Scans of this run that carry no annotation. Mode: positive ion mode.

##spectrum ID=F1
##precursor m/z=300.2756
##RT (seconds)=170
140.1424,17%
141.1468,3%
178.0764,4%
188.9957,3%
202.1286,3%
208.0631,3%
220.9373,4%
257.2402,5%
258.2517,3%
263.7274,4%
264.2354,4%
292.1045,3%
298.2613,4%
300.2774,100%

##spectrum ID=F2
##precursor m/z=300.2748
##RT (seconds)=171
140.1460,9%
141.1384,5%
171.1281,4%
172.0328,3%
219.0626,3%
224.0902,4%
233.1057,4%
235.1741,4%
255.0948,4%
263.7267,4%
283.9100,3%
292.2676,3%
297.9571,4%
300.2765,100%

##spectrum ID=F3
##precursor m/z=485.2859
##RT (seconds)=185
140.0634,35%
149.0603,31%
159.0819,30%
289.1422,31%
301.0296,30%
311.1204,30%
406.8303,30%
413.2598,42%
442.3097,28%
470.2793,100%
470.3467,29%
477.2872,32%
482.2003,28%
483.2455,29%

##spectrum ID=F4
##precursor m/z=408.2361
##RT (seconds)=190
100.1113,15%
158.9637,7%
161.0634,8%
163.1084,6%
183.0558,7%
266.1113,7%
326.1365,6%
333.1579,8%
374.0102,8%
377.1964,9%
392.2177,8%
394.7129,8%
406.2467,10%
408.2385,100%

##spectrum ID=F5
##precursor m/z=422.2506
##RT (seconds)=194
100.1139,13%
114.1264,28%
160.1406,7%
162.9688,6%
164.9362,6%
198.9968,5%
235.0209,6%
298.9988,8%
317.6737,5%
319.0872,6%
332.2144,6%
356.2245,5%
419.2439,6%
422.2519,100%

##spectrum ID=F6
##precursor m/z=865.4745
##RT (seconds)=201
131.0480,3%
175.9580,3%
317.1352,13%
318.1306,9%
358.1096,3%
444.2349,100%
444.3000,5%
444.3510,4%
445.2393,32%
446.2408,6%
447.2380,5%
774.0390,3%
777.8424,4%
813.3661,4%

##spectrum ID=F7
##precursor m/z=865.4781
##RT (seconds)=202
227.9535,7%
229.0968,6%
259.1386,6%
276.0475,6%
289.1526,8%
317.1318,14%
318.1362,6%
362.9242,6%
444.2361,100%
445.2387,11%
714.7879,7%
729.6685,6%
735.1357,6%
848.8997,6%

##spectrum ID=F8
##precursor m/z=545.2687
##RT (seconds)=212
119.0826,13%
207.1363,11%
277.0762,11%
293.1374,12%
313.1398,13%
327.1556,17%
396.1873,10%
409.2660,10%
413.1895,12%
414.1982,14%
463.2223,11%
480.4747,13%
543.2766,13%
545.2658,100%

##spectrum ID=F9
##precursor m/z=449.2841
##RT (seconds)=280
121.1025,10%
137.0598,7%
195.0406,7%
215.0277,8%
247.1372,8%
283.1156,7%
291.1166,9%
352.8755,7%
369.1419,8%
373.8836,7%
383.1850,7%
447.2749,10%
447.3215,8%
449.2851,100%

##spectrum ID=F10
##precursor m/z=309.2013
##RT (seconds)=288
121.0612,66%
149.0922,8%
193.1188,15%
194.1262,28%
195.1307,16%
209.1142,12%
212.1349,10%
223.1322,8%
235.1293,21%
263.1583,8%
268.2232,8%
291.1926,26%
292.1945,8%
309.2032,100%

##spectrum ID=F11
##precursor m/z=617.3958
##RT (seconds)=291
182.0043,8%
215.1003,7%
231.0948,7%
240.0981,7%
245.1098,8%
257.1110,7%
263.1293,7%
312.0859,7%
313.1744,16%
331.1823,100%
331.3836,7%
332.1837,33%
386.2255,7%
597.3724,9%

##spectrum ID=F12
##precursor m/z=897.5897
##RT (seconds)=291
239.0941,92%
257.1054,71%
258.1121,18%
275.1183,36%
307.1566,49%
325.1668,100%
326.1699,19%
331.1846,25%
343.1736,57%
439.2305,36%
507.2976,51%
575.3524,19%
611.3821,81%
612.3837,56%

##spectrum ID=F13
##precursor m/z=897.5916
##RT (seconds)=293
239.0954,43%
240.0983,12%
257.1048,47%
275.1146,33%
307.1561,36%
325.1657,50%
326.1691,13%
331.1835,24%
343.1763,41%
507.2972,18%
508.3004,12%
611.3826,100%
612.3829,14%
613.3868,11%

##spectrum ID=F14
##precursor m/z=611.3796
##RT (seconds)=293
239.0932,58%
240.0968,15%
257.1054,90%
271.1177,17%
275.1171,69%
276.1171,16%
307.1561,50%
308.1616,23%
325.1676,100%
326.1686,25%
343.1779,41%
344.1806,17%
366.1841,14%
507.3007,20%

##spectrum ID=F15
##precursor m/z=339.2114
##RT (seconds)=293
95.0865,10%
121.0615,11%
167.0080,10%
193.0917,8%
194.1263,8%
235.1293,100%
236.1316,20%
237.1358,8%
258.1170,8%
258.2769,8%
291.1931,26%
309.2083,13%
322.2806,9%
339.2130,41%

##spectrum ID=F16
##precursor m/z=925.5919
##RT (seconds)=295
257.1081,21%
307.1546,13%
313.1714,24%
314.1734,12%
325.1660,14%
331.1807,38%
332.1874,16%
353.1664,24%
611.3782,11%
612.3870,11%
639.3815,100%
640.3864,66%
641.3859,12%
922.0065,34%

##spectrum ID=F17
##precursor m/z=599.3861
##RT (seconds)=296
121.0606,4%
194.1268,4%
195.1305,3%
223.1279,3%
235.1302,20%
236.1330,10%
237.1313,3%
309.2025,100%
310.2055,85%
311.2091,21%
313.1732,11%

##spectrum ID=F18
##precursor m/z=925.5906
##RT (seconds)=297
215.0995,8%
216.1095,5%
233.1116,11%
245.1122,11%
313.1743,26%
314.1767,7%
331.1832,27%
353.1650,17%
492.3073,5%
621.3817,7%
639.3829,100%
640.3812,32%
641.3860,9%
922.0147,18%

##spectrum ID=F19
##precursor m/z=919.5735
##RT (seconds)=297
257.1087,35%
275.0765,17%
279.0823,19%
313.1747,45%
347.1589,37%
353.1693,41%
461.2149,37%
529.2805,49%
541.2692,19%
633.3664,100%
634.3651,69%
635.3721,32%
639.3820,83%
640.3853,22%

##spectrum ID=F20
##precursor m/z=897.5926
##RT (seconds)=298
239.0939,51%
257.1048,65%
275.1148,36%
307.1559,46%
308.1605,11%
325.1677,63%
326.1699,15%
331.1832,29%
343.1780,47%
439.2359,20%
507.2977,29%
611.3832,100%
612.3847,38%
617.3984,11%

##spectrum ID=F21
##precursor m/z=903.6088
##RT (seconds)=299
216.1094,3%
245.1093,9%
257.1114,23%
258.1136,5%
279.1099,3%
307.1538,3%
313.1743,21%
314.1805,3%
325.1652,4%
331.1850,100%
332.1871,15%
617.3981,44%
618.4008,15%
619.4041,6%

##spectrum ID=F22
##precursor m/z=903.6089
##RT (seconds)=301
216.1104,4%
217.0813,6%
245.1110,12%
257.1102,32%
258.1135,8%
307.1526,4%
313.1741,28%
325.1665,4%
326.1731,4%
331.1851,100%
332.1865,28%
617.3984,60%
618.4036,25%
619.4022,6%

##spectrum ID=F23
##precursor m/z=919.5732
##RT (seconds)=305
139.0028,20%
290.1240,24%
313.1711,49%
347.1541,18%
375.1543,18%
406.1550,21%
433.1841,41%
501.2467,35%
507.2634,23%
598.3323,23%
633.3581,100%
634.3761,42%
639.3766,48%
689.3465,19%

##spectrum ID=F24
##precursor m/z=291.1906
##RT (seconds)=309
116.1170,5%
116.9292,5%
135.0838,4%
181.0497,8%
183.1366,5%
197.0891,5%
211.0677,7%
222.1069,5%
223.0869,5%
229.0841,5%
239.0009,5%
289.0841,5%
289.1544,19%
291.1918,100%

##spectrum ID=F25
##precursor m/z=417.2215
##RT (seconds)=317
121.0215,9%
194.0887,13%
199.0671,9%
217.1167,12%
219.0972,100%
220.0999,17%
221.0999,16%
235.0942,10%
245.1145,44%
259.1325,20%
313.1770,26%
331.1747,9%
343.1795,10%
371.1813,10%

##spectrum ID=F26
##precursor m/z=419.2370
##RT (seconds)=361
178.1015,16%
179.0671,23%
194.0911,17%
207.0961,19%
219.0983,100%
220.1009,33%
233.1135,18%
261.1458,16%
273.1458,26%
274.1464,15%
331.1371,15%
373.2021,13%
383.2206,14%
419.2429,35%

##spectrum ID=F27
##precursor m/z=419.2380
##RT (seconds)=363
121.1026,8%
178.0928,14%
179.0667,22%
180.0747,18%
194.0880,17%
219.0987,100%
220.1017,11%
221.1149,11%
247.1281,41%
273.1469,36%
277.8926,10%
331.1443,19%
377.1659,9%
419.2401,34%

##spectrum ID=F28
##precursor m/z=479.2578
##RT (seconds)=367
109.0266,7%
151.0715,8%
163.1093,9%
164.0502,8%
191.1431,11%
194.1328,8%
207.1351,11%
208.1392,13%
222.1558,23%
277.1679,9%
306.1790,14%
351.4356,7%
477.2245,9%
479.2620,100%

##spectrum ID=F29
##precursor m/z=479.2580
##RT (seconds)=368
163.1086,5%
173.1388,8%
179.0986,9%
207.1312,7%
263.0890,6%
264.0982,5%
277.1768,12%
281.0699,6%
303.1016,7%
306.1801,16%
392.2853,6%
411.4357,5%
440.1397,5%
479.2589,100%

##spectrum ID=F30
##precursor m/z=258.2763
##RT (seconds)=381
149.0432,8%
161.1293,7%
173.0995,10%
179.0097,8%
183.0641,7%
189.1616,9%
207.1786,9%
231.0891,7%
233.0904,7%
235.9250,8%
240.2676,7%
254.9548,7%
256.2965,11%
258.2774,100%

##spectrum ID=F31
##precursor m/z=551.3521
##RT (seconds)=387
122.0067,2%
126.0608,2%
147.0815,2%
200.0949,2%
296.0431,3%
303.1328,2%
332.1819,3%
399.2065,2%
465.2495,3%
480.2654,2%
498.4805,2%
498.5427,3%
548.4393,2%
551.3540,100%

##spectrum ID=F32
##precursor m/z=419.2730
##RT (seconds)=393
154.8232,4%
178.0949,4%
196.0682,4%
208.0774,4%
219.0960,9%
233.1119,7%
247.1250,5%
274.1162,4%
282.8548,4%
291.1188,7%
297.0509,5%
331.1428,8%
385.2333,11%
419.2762,100%

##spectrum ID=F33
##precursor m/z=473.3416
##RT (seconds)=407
211.0157,6%
224.9130,10%
270.1166,5%
270.3162,5%
292.0422,5%
308.8631,5%
329.8457,6%
360.8862,4%
372.8833,6%
375.3548,6%
424.8904,5%
436.2061,5%
470.2811,5%
473.3441,100%

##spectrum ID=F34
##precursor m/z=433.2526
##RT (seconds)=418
191.1439,5%
206.0892,5%
219.1035,5%
226.9469,11%
247.1370,5%
323.2172,12%
324.2415,4%
367.2520,5%
377.3434,4%
386.6522,5%
415.2425,7%
429.3163,5%
431.2766,8%
433.2544,100%

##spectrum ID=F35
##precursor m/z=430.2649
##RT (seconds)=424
191.1434,25%
205.0847,46%
207.1358,25%
226.9473,100%
244.9417,24%
311.2955,52%
313.1799,24%
327.1826,26%
349.1785,39%
374.8914,24%
384.4081,28%
400.7574,24%
415.2413,27%
430.2643,36%

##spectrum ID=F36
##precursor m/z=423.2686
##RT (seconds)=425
137.0212,10%
192.1456,9%
207.1396,9%
222.1499,10%
235.1701,14%
261.2137,12%
277.2120,10%
291.2292,15%
292.2368,29%
293.2354,12%
375.2586,8%
421.2354,11%
421.4472,8%
423.2703,100%

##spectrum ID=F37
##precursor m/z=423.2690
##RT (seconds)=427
137.0191,34%
179.1044,6%
208.1344,7%
222.1569,6%
235.1648,16%
261.2149,14%
262.2214,7%
277.2117,20%
291.2284,10%
292.2362,84%
293.2379,28%
321.2628,7%
421.2432,9%
423.2703,100%

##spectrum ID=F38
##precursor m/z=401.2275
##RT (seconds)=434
205.0876,11%
226.9714,9%
234.0910,9%
286.3092,9%
287.8672,9%
293.2037,10%
311.2920,8%
333.1798,9%
344.6888,8%
383.2104,8%
384.2164,8%
399.1794,19%
399.3036,20%
401.2307,100%

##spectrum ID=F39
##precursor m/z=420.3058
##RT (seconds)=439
137.0201,6%
140.1056,5%
214.9137,7%
220.9398,6%
223.1107,6%
263.1726,9%
296.0632,5%
305.9493,5%
343.1644,6%
374.2623,13%
417.3438,5%
418.2072,6%
420.3076,100%

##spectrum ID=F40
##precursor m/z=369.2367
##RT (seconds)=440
109.0994,10%
154.1327,10%
156.0984,11%
174.1221,11%
199.0865,9%
235.1305,11%
263.1617,74%
264.1610,13%
297.2151,10%
299.7734,12%
319.2237,23%
321.2309,9%
367.2454,16%
369.2389,100%

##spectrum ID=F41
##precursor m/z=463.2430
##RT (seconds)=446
181.0178,7%
196.0875,5%
208.8099,7%
219.0948,7%
242.9373,6%
247.1653,5%
256.0268,6%
263.1613,6%
348.2323,6%
420.3041,5%
460.2827,5%
460.7763,5%
461.2867,7%
463.2455,100%

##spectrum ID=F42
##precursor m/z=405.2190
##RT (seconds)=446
105.0077,5%
165.0564,5%
193.1138,5%
195.1438,5%
197.1173,6%
212.1798,5%
222.1586,12%
239.1304,5%
263.1633,19%
319.2223,8%
337.2341,100%
338.2375,14%
359.2154,21%
360.2196,14%

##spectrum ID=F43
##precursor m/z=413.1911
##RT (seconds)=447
169.0358,1%
177.0152,1%
179.0708,1%
211.1228,1%
237.1546,1%
254.9260,2%
263.1614,5%
275.1581,1%
282.1150,2%
337.2353,21%
338.2410,2%
355.1133,2%
394.0373,1%
413.1929,100%

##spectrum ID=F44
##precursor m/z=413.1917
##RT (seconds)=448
175.0191,3%
235.1317,6%
258.1140,4%
263.1556,5%
273.0889,3%
283.1291,3%
327.3891,3%
337.2361,25%
338.2344,7%
342.1774,3%
369.1721,3%
371.1617,3%
411.2770,3%
413.1937,100%

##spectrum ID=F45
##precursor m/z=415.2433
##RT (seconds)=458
151.0714,5%
161.0506,5%
183.1175,5%
191.1034,5%
218.1320,5%
219.0884,6%
247.0945,8%
249.1118,5%
291.1823,5%
337.2344,9%
342.0513,5%
397.2306,10%
413.1935,7%
415.2431,100%

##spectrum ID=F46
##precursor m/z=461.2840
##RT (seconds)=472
192.0777,7%
205.0760,9%
215.8833,7%
250.1466,9%
264.0695,8%
285.1819,7%
297.2388,10%
300.0731,9%
378.9958,7%
383.3012,8%
422.8658,8%
427.4211,7%
443.2758,9%
461.2862,100%

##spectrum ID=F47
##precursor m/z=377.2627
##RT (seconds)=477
291.1586,9%
293.1765,30%
295.1765,8%
299.1871,9%
301.1427,10%
301.1911,7%
311.1161,11%
311.1915,27%
312.1993,8%
329.1974,18%
330.2250,8%
339.1827,6%
352.2193,8%
377.2635,100%

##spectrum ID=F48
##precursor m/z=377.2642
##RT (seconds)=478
251.0946,10%
263.1707,20%
293.1762,13%
294.1819,11%
296.2646,12%
299.1882,15%
300.1925,9%
311.1870,36%
311.2386,8%
329.1963,25%
337.1142,8%
357.1932,9%
375.3732,9%
377.2648,100%

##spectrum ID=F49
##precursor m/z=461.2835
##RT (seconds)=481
138.0240,5%
233.1513,6%
234.1188,6%
247.0916,8%
248.0958,6%
256.8526,7%
261.1062,9%
280.9232,6%
305.9011,5%
337.0790,6%
387.2715,6%
411.2341,5%
458.3508,6%
461.2848,100%

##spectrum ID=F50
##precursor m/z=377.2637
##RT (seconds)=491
107.0305,6%
108.0274,4%
158.9665,4%
285.1759,4%
291.1493,6%
297.2259,5%
311.1170,5%
311.1786,4%
320.7500,4%
329.1992,8%
351.9403,4%
374.3806,5%
375.2485,39%
377.2658,100%

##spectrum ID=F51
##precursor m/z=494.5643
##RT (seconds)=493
158.9660,9%
220.9307,7%
224.9157,7%
226.9496,14%
288.9207,13%
289.9418,6%
362.9229,6%
381.2982,6%
384.1854,11%
385.1958,7%
403.1801,6%
419.8546,6%
424.9023,6%
494.5626,100%

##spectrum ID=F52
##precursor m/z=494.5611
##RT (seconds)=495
133.0856,9%
144.0531,10%
163.1464,10%
288.9192,21%
289.9407,14%
292.9410,12%
312.8599,14%
340.1656,9%
362.9213,9%
385.2090,11%
419.2187,9%
427.1290,8%
457.3275,8%
494.5641,100%

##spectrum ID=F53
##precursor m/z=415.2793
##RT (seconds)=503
152.1108,4%
169.8002,3%
203.0974,3%
207.1320,3%
235.1277,3%
273.1776,3%
277.1395,3%
339.1832,3%
371.1638,3%
371.2593,3%
412.6962,3%
413.2865,8%
413.3262,10%
415.2816,100%

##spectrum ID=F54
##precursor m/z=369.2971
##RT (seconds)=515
105.0675,19%
123.1148,21%
133.1005,33%
143.1409,37%
151.1106,30%
152.1132,16%
179.1059,36%
183.1368,53%
193.1954,26%
259.2401,100%
260.2516,31%
277.2529,69%
305.2490,30%
337.2665,16%

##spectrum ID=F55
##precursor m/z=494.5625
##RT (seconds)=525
140.0702,5%
226.9492,11%
232.0732,4%
242.2892,4%
242.9309,8%
263.0555,4%
288.9182,10%
362.9194,5%
381.2955,6%
427.3473,4%
430.0919,4%
452.1666,4%
452.7847,4%
494.5642,100%

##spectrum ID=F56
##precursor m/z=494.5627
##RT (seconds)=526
140.0657,4%
166.0834,4%
167.0724,6%
222.8732,4%
242.2833,6%
288.9207,11%
357.8456,6%
359.2463,10%
381.3172,5%
384.2612,6%
410.1972,4%
432.0100,5%
484.4799,5%
494.5647,100%

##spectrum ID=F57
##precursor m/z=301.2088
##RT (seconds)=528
140.1199,5%
173.1310,6%
184.8945,5%
218.9211,5%
239.2346,7%
258.2503,15%
259.2491,9%
264.2707,6%
273.1513,5%
276.2568,6%
277.2674,5%
298.3419,5%
299.1159,10%
301.2122,100%

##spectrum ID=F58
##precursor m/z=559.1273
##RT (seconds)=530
232.9201,6%
277.1692,6%
288.9245,4%
301.2106,100%
301.3095,6%
302.2103,29%
356.2319,8%
492.1457,8%
496.8816,7%
513.3697,6%
524.8516,7%
559.1341,15%

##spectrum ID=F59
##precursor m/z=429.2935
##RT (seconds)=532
158.9645,8%
226.9509,21%
311.2816,5%
314.8490,4%
322.8669,4%
359.2542,13%
369.2335,4%
377.2971,4%
392.1707,5%
393.2711,4%
422.8336,4%
426.3647,6%
427.3004,13%
429.2980,100%

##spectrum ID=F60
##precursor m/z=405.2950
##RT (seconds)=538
133.0076,6%
307.2211,7%
328.2245,6%
333.2559,6%
381.2233,7%
403.3562,6%
405.2961,100%

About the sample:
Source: Cyanobacteria
Instrument: maXis
Preparation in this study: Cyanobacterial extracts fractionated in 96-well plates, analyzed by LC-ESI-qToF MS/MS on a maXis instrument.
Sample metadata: method: LC-ESI-qToF MS/MS, maXis
Dataset: Cyanobacteria
